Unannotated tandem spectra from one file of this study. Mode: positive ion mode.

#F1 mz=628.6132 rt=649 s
100.0740:33
163.1528:28
372.1754:17
439.3896:19
584.4150:19
609.4321:17
612.3693:19
626.5953:16
628.6064:57
628.6183:100

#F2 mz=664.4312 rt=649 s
133.0870:7
133.0888:9
584.4723:67
584.4761:100
584.4799:31
584.4838:16
585.4736:17
585.4775:23
585.4813:29
585.4851:15

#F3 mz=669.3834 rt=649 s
589.4149:23
589.4186:16
589.4225:30
589.4263:49
589.4302:51
589.4340:100
589.4417:18
589.4455:36
590.4281:40
590.4396:23

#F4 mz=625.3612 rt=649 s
545.4005:39
545.4042:81
545.4079:100
545.4116:32
546.3974:5
546.4011:15
546.4048:6
546.4085:23
546.4122:11
546.4159:12

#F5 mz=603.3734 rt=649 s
133.0888:13
327.2075:14
523.4136:21
523.4172:14
523.4208:100
523.4244:100
523.4280:38
524.4228:11
524.4264:18
524.4300:23

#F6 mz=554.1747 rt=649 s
223.0638:11
223.0662:22
297.0829:9
355.0726:13
355.0786:10
371.1030:100
371.1060:32
372.1022:17
372.1052:22
373.1027:17

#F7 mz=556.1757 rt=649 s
149.0436:29
149.0494:28
207.0372:28
223.0638:61
224.0657:39
355.0696:28
355.0756:41
356.0709:62
371.1030:100
372.1022:55

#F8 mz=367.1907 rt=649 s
95.0868:28
142.9396:20
275.2782:15
327.1961:14
327.2047:14
327.2075:22
367.1864:29
367.1894:100
367.1924:18
367.1955:42

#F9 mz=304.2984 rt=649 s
148.1306:9
212.2355:17
212.2379:11
213.2405:10
304.3006:100

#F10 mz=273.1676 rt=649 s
124.1225:9
129.0239:10
135.0797:8
166.0785:12
201.0488:10
215.8514:6
231.1221:7
273.1664:16
273.1690:100
273.1716:80

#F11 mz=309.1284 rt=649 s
113.9793:14
133.1034:12
184.8333:13
195.0710:13
229.1228:16
233.1373:12
248.0408:12
269.1071:12
309.1299:30
309.1327:100

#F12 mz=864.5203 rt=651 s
102.0710:20
105.0719:22
251.1440:19
760.5723:18
765.5355:100
765.5486:29
766.5284:35
766.5415:51
845.4879:20
864.5206:22

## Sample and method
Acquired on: timsTOF fleX
Study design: Raw timsTOF fleX data were converted to open formats (mzML, imzML) with the TIMSCONVERT workflow to preserve ion mobility data. Samples include extracts from Penicillium atramentosum and Vibrio cholerae, alongside a methanol solvent control.
Run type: blank
Method: timsTOF fleX
Study: TIMSCONVERT Raw Data LC-TIMS-MS/MS MALDI-TIMS-qTOF-DD MAALDI-TIMS-qTOF-IMS
